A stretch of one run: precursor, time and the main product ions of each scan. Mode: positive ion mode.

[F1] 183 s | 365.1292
- above 40% of base peak: 365.1343
- below 10%: 105.0353,111.1133,123.1130,125.0597,153.0597,163.0668,164.0788,243.0961,246.0725,247.0996,252.0843,268.1830,269.1541,273.1810,303.1649,362.6896,363.1753

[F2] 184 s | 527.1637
- above 40% of base peak: 181.0481
- 10-40%: 125.0584,140.0467,153.0528,171.0660,185.0807,199.0639,211.0742,283.1517,325.0917,337.1073,343.0966
- below 10%: 167.0360,167.0849,177.0926,265.0761,266.0903,269.1378

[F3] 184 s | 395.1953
- above 40% of base peak: 128.0658,129.0712,151.0739,177.1124,192.0768,221.1542,232.0504,285.0484,319.1133,327.1005,337.1126,349.2055,365.0791,371.1403,377.3266,379.1228,392.6945,393.2057

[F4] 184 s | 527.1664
- above 40% of base peak: 181.0490
- 10-40%: 137.0584,153.0550,154.0643,182.0531,185.0773,186.0832,199.0572,283.0815,325.0917,326.0962,337.1074,343.0980,365.1387,525.2667
- below 10%: 265.1410,283.1497,396.1099

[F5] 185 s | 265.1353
- above 40% of base peak: 173.0566,203.0695,205.0849,209.1148,217.0861,249.1518
- 10-40%: 95.0859,115.0520,125.0975,127.0504,157.1003,169.1136,185.1364,190.0624,226.0865,229.1456,246.0944,263.1233

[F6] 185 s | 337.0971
- above 40% of base peak: 335.1784
- 10-40%: 127.0755,136.0732,143.1031,153.0475,160.1175,181.0848,192.0190,195.0987,235.1285,248.1666,255.0921,275.1629,284.0892,284.9813,300.1470,319.1168,319.1843

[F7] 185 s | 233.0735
- above 40% of base peak: 105.0333,112.9907,128.9516,143.9916,159.0802,165.0199,165.9971,167.1030,170.0431,176.9855,183.0270,204.0398,209.0675,212.0605,215.1099,220.0705,224.0285,231.0994

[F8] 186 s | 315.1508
- above 40% of base peak: 107.0477,149.0587
- 10-40%: 105.0326,105.0681,108.0514,133.0630,151.0406,237.0901,253.1178,279.1371,295.1302
- below 10%: 125.0642,134.0662,165.0677,187.1109,194.0731,211.0736,280.1289

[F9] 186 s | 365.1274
- above 40% of base peak: 105.0333,127.1069,139.1190,149.1350,155.0970,176.0688,183.1104,213.1098,218.1488,263.1377,267.0833,281.0114,303.2794,305.1033,305.1415,321.0805,363.1252,363.1763

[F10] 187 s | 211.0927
- above 40% of base peak: 105.0329,149.0589
- 10-40%: 150.0630
- below 10%: 106.0362,121.1029,151.0665

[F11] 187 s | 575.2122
- above 40% of base peak: 365.1351
- 10-40%: 233.0784,366.1368
- below 10%: 147.0809,153.0545,160.9918,178.9999,198.0067,234.0802,258.1371,271.8357,363.0373,363.1840,367.2022,367.2327,397.1674,403.0811,403.1090

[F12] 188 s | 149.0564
- above 40% of base peak: 149.0587
- 10-40%: 105.0329
- below 10%: 96.1169,104.9885,106.0368,107.0436,124.0147,146.8229,147.0422

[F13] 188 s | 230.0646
- above 40% of base peak: 149.0597,211.0943
- 10-40%: 105.0334,212.1011
- below 10%: 98.0011,106.0355,117.0632,122.0213,139.0791,150.0615,190.0898,192.1788,193.1171,209.0624,210.8548,219.0835,223.0773,228.1239

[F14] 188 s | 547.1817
- above 40% of base peak: 337.1045
- 10-40%: 181.0488,233.0770,338.1093,339.1007
- below 10%: 140.0491,153.0538,182.0557,185.0757,185.1526,285.1358,339.0752,343.0923,345.1105,369.2087,439.6808,440.2688,545.2037

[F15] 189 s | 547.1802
- above 40% of base peak: 337.1037
- 10-40%: 233.0781,338.1048
- below 10%: 125.0508,140.0514,140.9847,148.0880,181.0503,198.0299,210.1942,233.1268,234.0849,268.9324,294.0983,335.1793,337.1930,343.0963,527.2628

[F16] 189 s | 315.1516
- above 40% of base peak: 107.0487,133.0630,149.0579
- 10-40%: 105.0332,105.0694,134.0662,150.0670,190.0778,191.1012,295.1326,297.1459
- below 10%: 108.0528,129.0735,145.0644,181.0434,237.0909,277.1225,280.1352

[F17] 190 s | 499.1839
- above 40% of base peak: 139.0393,151.0383,182.0521,185.0789,289.1439,295.0824,296.0795,313.0894,337.1041
- 10-40%: 117.0719,153.0575,169.0477,242.1526,249.0446,290.0857,293.1039,395.6989,423.1759

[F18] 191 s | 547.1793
- above 40% of base peak: 337.1032
- 10-40%: 181.0475,199.0548,233.0780,335.1814,338.1031,343.1059
- below 10%: 105.0313,148.9919,153.0543,185.0739,234.0808,257.0840,262.0843,265.1218,308.1532,320.1515,326.0912

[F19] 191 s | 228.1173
- above 40% of base peak: 149.0594,211.0955
- 10-40%: 105.0332,212.0990
- below 10%: 109.0691,150.0616,171.1078,178.9999,193.1238,200.0637,209.1519,212.1416,213.1041

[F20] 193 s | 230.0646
- above 40% of base peak: 149.0587,211.0957
- 10-40%: 105.0329,150.0626,212.0988
- below 10%: 106.0344,151.0653

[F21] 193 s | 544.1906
- above 40% of base peak: 181.0490,337.1036
- 10-40%: 140.0461,182.0534,199.0592,338.1075,343.1021
- below 10%: 125.0581,153.0522,154.0576,185.0795,233.0728,283.0839,323.0464,333.1651,344.1003,499.0093,541.3002

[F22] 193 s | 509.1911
- above 40% of base peak: 181.0485
- 10-40%: 182.0522,199.0562,296.0489,297.1330,343.0980
- below 10%: 99.0451,130.0421,135.0547,170.0223,183.0485,209.0831,214.0570,233.0809,233.1299,283.0829,337.1039,344.1018

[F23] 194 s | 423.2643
- above 40% of base peak: 149.0588,211.0953
- 10-40%: 105.0336,212.0973,247.0867,421.1555
- below 10%: 135.1194,150.0628,154.0650,164.9689,211.0599,229.0836,230.0631,233.0786,340.1625,405.1512,414.7639,421.2182

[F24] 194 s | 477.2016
- above 40% of base peak: 279.1373,297.1476
- 10-40%: 223.0721,298.1483
- below 10%: 199.0748,207.0771,211.0715,212.0784,219.0788,224.0782,233.0762,237.0904,251.1051,265.1407,267.1536,280.1402,315.1576,363.1543

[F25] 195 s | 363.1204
- above 40% of base peak: 163.0764,164.0780,327.2144
- 10-40%: 105.0324,111.0757,123.0469,147.1170,149.0258,177.0728,181.0581,213.0895,228.1690,258.1210,268.0627,291.1973,294.1428,337.8856,361.1566

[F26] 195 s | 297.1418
- above 40% of base peak: 211.0741,237.0913,257.2467,279.1352
- 10-40%: 107.0522,133.0646,151.0402,161.0994,193.1198,199.0709,211.1234,212.0845,225.0904,239.2337,252.1042,258.2481,275.2545,279.1895

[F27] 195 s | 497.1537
- above 40% of base peak: 151.0381
- 10-40%: 125.0594,139.0383,153.0545,154.0606,169.0481,185.0794,295.0810,298.1507,313.0890
- below 10%: 145.0480,152.0433,186.0811,227.0889,238.0897,253.0664,275.0875,279.1360

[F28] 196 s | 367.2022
- above 40% of base peak: 365.1353
- 10-40%: 365.1904
- below 10%: 191.0697,241.1467,243.1012,251.1240,251.1983,273.2422,293.1377,309.1654,334.2154

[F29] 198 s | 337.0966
- above 40% of base peak: 335.1803
- 10-40%: 116.0586,147.9815,163.1100,176.9696,181.0533,186.0383,195.0643,225.0832,241.0461,248.1071,250.0871,257.1795,278.1590,279.2377,302.0997,319.1915,320.1584

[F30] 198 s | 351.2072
- above 40% of base peak: 351.2110
- 10-40%: 293.1332,307.1455,349.1562
- below 10%: 98.9758,106.0730,123.0070,125.0954,127.0419,203.0753,236.0929,252.0560,315.2079,316.0415,324.1372,333.1500,333.2011,337.1696

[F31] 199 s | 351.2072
- above 40% of base peak: 108.9964,117.0696,119.0853,135.1101,167.1054,171.0998,177.0224,255.0222,271.1311,293.1388,295.2040,297.1269,310.0894,317.2513,333.2030,334.2053,349.1603,349.1969

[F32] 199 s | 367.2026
- above 40% of base peak: 365.1352
- 10-40%: 251.1238,365.1903,367.2077
- below 10%: 183.0995,189.1234,209.0715,212.0632,219.1305,247.1028,249.0443,255.1365,267.1584,291.1593,305.1057,309.1577,336.0933,349.1993

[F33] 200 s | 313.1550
- above 40% of base peak: 149.0593,279.1374
- 10-40%: 105.0319,107.0484,131.0480,150.0614,211.0745,225.0904,237.0901,241.0839,280.1404
- below 10%: 115.0520,129.0652,153.0906,189.1224,311.1335,311.1827,311.2124

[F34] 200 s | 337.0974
- above 40% of base peak: 335.1797
- 10-40%: 99.0787,125.0619,127.1494,141.0343,152.0799,153.0893,181.0490,191.0586,257.2449,263.1279,269.1085,281.1479,291.1496,315.0540,322.1714,322.2106,335.1411

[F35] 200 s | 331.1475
- above 40% of base peak: 149.0587
- 10-40%: 105.0343,150.0615,195.0976,277.1803
- below 10%: 125.0603,128.0455,129.0621,137.0629,143.0840,143.1030,151.0753,213.1109,225.1159,253.1208,261.1804,307.1438,313.1414

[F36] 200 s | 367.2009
- above 40% of base peak: 365.1350
- 10-40%: 251.1246,365.1899
- below 10%: 111.0777,132.0494,133.0267,203.1461,212.0343,252.1302,264.1415,265.0114,291.1493,293.1329,306.1493,309.1638,322.1071,340.1440,359.2599

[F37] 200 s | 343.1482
- above 40% of base peak: 105.0324,163.0744
- 10-40%: 111.0798,137.0629,164.0757,181.0462
- below 10%: 109.0317,125.0931,139.1118,175.0756,191.1521,203.0894,207.0783,247.1668,291.2034,303.0403,305.0996,341.1900

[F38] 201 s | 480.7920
- above 40% of base peak: 281.1526,472.2865,480.7974
- 10-40%: 133.0863,137.0583,177.1150,208.1398,221.1399,265.1442,299.1603,317.7120,320.1761,365.1294,383.1256,472.7928,473.2912,479.1815,479.2579

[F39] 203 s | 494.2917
- above 40% of base peak: 133.0854,177.1079,199.1242,221.1382,243.1505,450.2768,491.2505
- 10-40%: 102.0674,223.0936,233.0772,289.0906,381.1889,383.0918,397.2398,463.1952,474.2309,485.2957,492.2739

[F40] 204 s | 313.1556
- above 40% of base peak: 149.0595
- 10-40%: 105.0335,237.0934,267.1676
- below 10%: 97.0273,105.0679,109.0620,123.0446,150.0610,169.0437,193.0764,211.1673,266.1487,279.1341,281.1713,294.1255,295.1315,311.1799

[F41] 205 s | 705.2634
- above 40% of base peak: 181.0487,343.1031,365.1349
- 10-40%: 123.0452,137.0596,149.0950,155.0672,173.0951,182.0506,199.0613,297.1954,305.2941,315.1161,325.0836,344.1031,351.2195,366.1369,636.8743

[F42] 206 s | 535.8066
- above 40% of base peak: 337.1033,533.3361,533.8407
- 10-40%: 103.0802,137.0582,178.1165,197.0434,256.2715,261.1225,365.1413,396.0781,524.8226,525.3357,525.8164,525.8532,526.3362,527.3072,527.8047

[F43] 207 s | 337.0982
- above 40% of base peak: 161.0699,335.1465,335.1834
- 10-40%: 117.0868,123.0402,151.0413,163.0745,163.1151,183.0646,216.0950,223.1078,242.0812,257.2481,277.0908,284.2132,291.1917,299.0732,320.1881

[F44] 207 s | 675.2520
- above 40% of base peak: 151.0379,313.0904
- 10-40%: 137.0589,169.0493,181.0494,314.0961,327.1609,337.1042,365.1323
- below 10%: 149.0585,152.0412,277.0749,295.0830,295.1322,328.1552,335.1846,349.1981,369.1623

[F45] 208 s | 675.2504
- above 40% of base peak: 151.0382,313.0909
- 10-40%: 152.0418,169.0496,327.1592,337.1017,365.1365
- below 10%: 93.0676,137.0597,151.0705,163.0731,295.0821,314.0951,315.0975,316.0960,345.1672,366.1344,415.2326

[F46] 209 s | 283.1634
- above 40% of base peak: 107.0486
- 10-40%: 105.0720,108.0522,109.0504,123.1108,133.0681,145.0672,147.0801,176.0767,178.9455,189.1255,248.2418,283.1677
- below 10%: 125.1287,159.0802,165.0660,237.0960,247.2436

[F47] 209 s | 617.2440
- above 40% of base peak: 107.0466,111.0443,123.0447,131.0877,167.0695,196.9877,285.1694,291.1531,311.8425,337.1027,341.1680,343.8208,352.1656,365.1856,442.1858,519.1544,559.1727,614.7477

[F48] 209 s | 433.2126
- above 40% of base peak: 307.1683
- 10-40%: 107.0507,131.0475,157.0627,187.1091,189.1276,243.0990,249.1461,308.1702,316.1264,318.1233,349.1745,350.1847,361.1796,433.2146
- below 10%: 179.0120,221.0951,305.1553

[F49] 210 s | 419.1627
- above 40% of base peak: 205.0846
- 10-40%: 115.0538,145.0641,167.0690,173.0574,190.0639,203.0689,206.0887,217.0846,223.0954,235.0956,247.0967,265.1070,330.1099,331.1146,351.1214,383.1479,401.1563

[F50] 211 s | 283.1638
- above 40% of base peak: 107.0485
- 10-40%: 133.0634,165.0697,189.1287,197.0557,211.0724,265.1423,281.1569
- below 10%: 91.0537,133.0978,147.0822,171.1128,175.1091,201.1781,207.0856,215.1170,233.1176,271.1245

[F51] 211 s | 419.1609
- above 40% of base peak: 117.0695,190.0626,205.0841,217.0848,235.0963,265.1064
- 10-40%: 145.0635,156.0550,167.0703,173.0582,174.0659,206.0881,218.0878,223.0993,247.0960,330.1088,384.1466,401.1647

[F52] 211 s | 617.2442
- above 40% of base peak: 91.0550,131.0460,165.0556,263.0794,265.1635,273.1120,282.1508,337.0977,381.1927,396.4897,401.7365,451.2662,459.6973,552.9229,567.6005,614.2429,614.7415,615.2432

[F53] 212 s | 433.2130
- above 40% of base peak: 107.0497,307.1673
- 10-40%: 131.0488,132.0532,147.0778,185.0599,213.0868,226.0953,233.1176,235.0909,249.0316,305.1447,308.1709,309.1707,323.1534,349.1757,361.1782,379.1899

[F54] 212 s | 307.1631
- above 40% of base peak: 107.0492,131.0485,307.1668
- 10-40%: 125.0974,147.0809,147.1151,173.0945,187.1107,191.1465,213.1242,214.1284,229.1326,291.1891,305.1286,305.1694
- below 10%: 107.0696,122.0541,196.1263

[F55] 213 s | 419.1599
- above 40% of base peak: 145.0643,205.0852,235.0953,265.1032
- 10-40%: 115.0542,155.0612,156.0537,167.0681,173.0596,190.0595,217.0862,218.0924,219.0972,247.0884,282.0495,330.1105,383.1454,401.1552

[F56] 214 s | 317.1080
- above 40% of base peak: 149.0586
- 10-40%: 105.0329,107.0487,150.0636
- below 10%: 121.0656,133.0619,139.0719,145.0623,166.0918,177.0894,185.0323,198.0634,231.0700,245.1533,279.0815,298.2932,299.1419,315.1749

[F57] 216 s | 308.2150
- above 40% of base peak: 308.2196
- 10-40%: 122.0591,136.0765
- below 10%: 102.0473,105.0664,139.0461,171.1023,179.1279,189.0905,192.1362,227.1878,227.9676,231.1728,243.1154,267.1193,268.9127,275.1968,291.1947

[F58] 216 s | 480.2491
- above 40% of base peak: 107.0490,283.1679
- 10-40%: 108.0539,189.1255,284.1727,441.1515
- below 10%: 95.0536,161.0546,166.0533,189.0577,223.0593,227.1279,251.1332,285.1755,289.9261,375.1227,415.1403,478.2393

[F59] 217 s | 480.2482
- above 40% of base peak: 283.1686
- 10-40%: 107.0483,284.1710
- below 10%: 133.0651,135.0777,144.0822,147.0783,189.1257,227.1261,245.1435,271.0885,301.1828,307.1693,349.1918,441.1534,445.2636,477.2798,478.2452

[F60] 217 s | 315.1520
- above 40% of base peak: 107.0491,149.0589
- 10-40%: 105.0336,133.0624,150.0614
- below 10%: 105.0698,106.0389,127.1078,137.1001,168.0577,169.0514,185.0972,203.1068,239.0714,271.2096,281.1797,295.1299,297.1623

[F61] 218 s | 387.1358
- above 40% of base peak: 319.0974,337.1054,338.1126,369.1314,385.2186
- 10-40%: 195.0625,291.0999,292.1043,305.0798,307.0929,333.2063,339.1190,351.1196,351.2154,352.1222,357.1324,370.1374,371.1482

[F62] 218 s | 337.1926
- above 40% of base peak: 260.0933,337.1972
- 10-40%: 107.0457,129.0734,143.0840,147.0590,151.0372,166.0918,177.0144,193.0451,202.1074,219.1040,223.0949,240.0377,241.1201,245.1906,275.2584,335.1780

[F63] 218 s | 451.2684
- above 40% of base peak: 451.2639
- 10-40%: 245.1391,270.8430,281.0811,433.2588,438.2726,440.2477,443.9563,449.2090,449.2446
- below 10%: 166.0969,191.1026,197.1188,239.1821,276.1564,415.2619,431.2256,445.9295

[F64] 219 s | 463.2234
- above 40% of base peak: 283.1659,307.1680,349.1789
- 10-40%: 107.0486,131.0481,144.0579,159.0774,173.0587,185.0976,187.1117,197.0546,308.1706,350.1823,373.1766,391.1920,392.1899,409.1963,463.2239

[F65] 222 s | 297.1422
- above 40% of base peak: 211.0747,237.0889,257.2459,279.1375
- 10-40%: 99.0808,181.0606,189.0710,194.0693,203.0865,223.0770,225.0899,238.0948,239.2350,258.2499,263.1578,275.2551,280.1384,295.1878

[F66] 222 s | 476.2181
- above 40% of base peak: 297.1462
- 10-40%: 180.0854,199.0762,219.0784,233.0762,237.0897,298.1508,314.1788
- below 10%: 181.0622,193.0948,211.0736,234.0747,247.0777,297.1931,299.1546,421.2572,459.2810,473.2662

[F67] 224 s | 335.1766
- above 40% of base peak: 335.1803
- 10-40%: 149.0581,150.0622,234.1052,301.1742,333.2026
- below 10%: 159.0776,181.0606,188.1021,191.0696,237.1080,239.1637,270.1531,273.1876,301.8819,305.1100,320.0977,333.1632

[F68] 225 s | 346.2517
- above 40% of base peak: 211.1680,293.2108,311.2178
- 10-40%: 105.0331,125.0963,151.1136,155.1026,163.0716,169.1197,181.1222,189.1273,209.1513,212.1702,227.1683,235.1639,257.1917,294.2108,312.2216

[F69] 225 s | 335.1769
- above 40% of base peak: 105.0326,121.0525,127.1472,135.0430,140.0608,149.0583,150.0632,176.0634,181.0686,201.0715,216.0950,239.1606,257.1156,258.0857,300.2089,301.1638,319.2695,333.1791

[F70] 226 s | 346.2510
- above 40% of base peak: 211.1667,293.2086,311.2195
- 10-40%: 123.0791,163.0705,193.1577,212.1693,275.1972,294.2087,295.2221,309.2055,312.2260
- below 10%: 105.0691,149.0903,155.1072,164.0778,227.1610,327.1784

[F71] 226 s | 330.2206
- above 40% of base peak: 149.0588,209.1159,295.1869
- 10-40%: 105.0318,121.1005,133.1023,172.0476,240.0745,279.1359,279.1896,296.1909
- below 10%: 91.0512,93.0677,149.1324,185.0578,222.0656,291.1392,315.1638

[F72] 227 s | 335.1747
- above 40% of base peak: 105.0335,106.0354,149.0616,150.0635,333.1671,333.2067
- 10-40%: 109.0959,133.1000,151.0958,190.1308,221.0976,236.0071,258.0824,263.1503,273.0790,286.0460,321.0943,325.1112

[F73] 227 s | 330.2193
- above 40% of base peak: 149.0597,209.1160,295.1876
- 10-40%: 105.0322,150.0617,296.1893
- below 10%: 121.0633,141.0946,145.0646,155.1085,158.0886,185.1065,193.1252,210.1211,241.1601,254.0610,277.1818,295.2345

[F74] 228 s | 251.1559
- above 40% of base peak: 251.1590
- 10-40%: 109.0607,158.0711,233.1556,249.1115,249.1480
- below 10%: 131.0892,133.1024,135.0846,169.0618,169.0910,184.0989,185.0903,186.9369,212.9848,219.0892,222.1071,234.1723

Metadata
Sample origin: Homo sapiens
Acquired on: maXis
Material: skin swab
Title: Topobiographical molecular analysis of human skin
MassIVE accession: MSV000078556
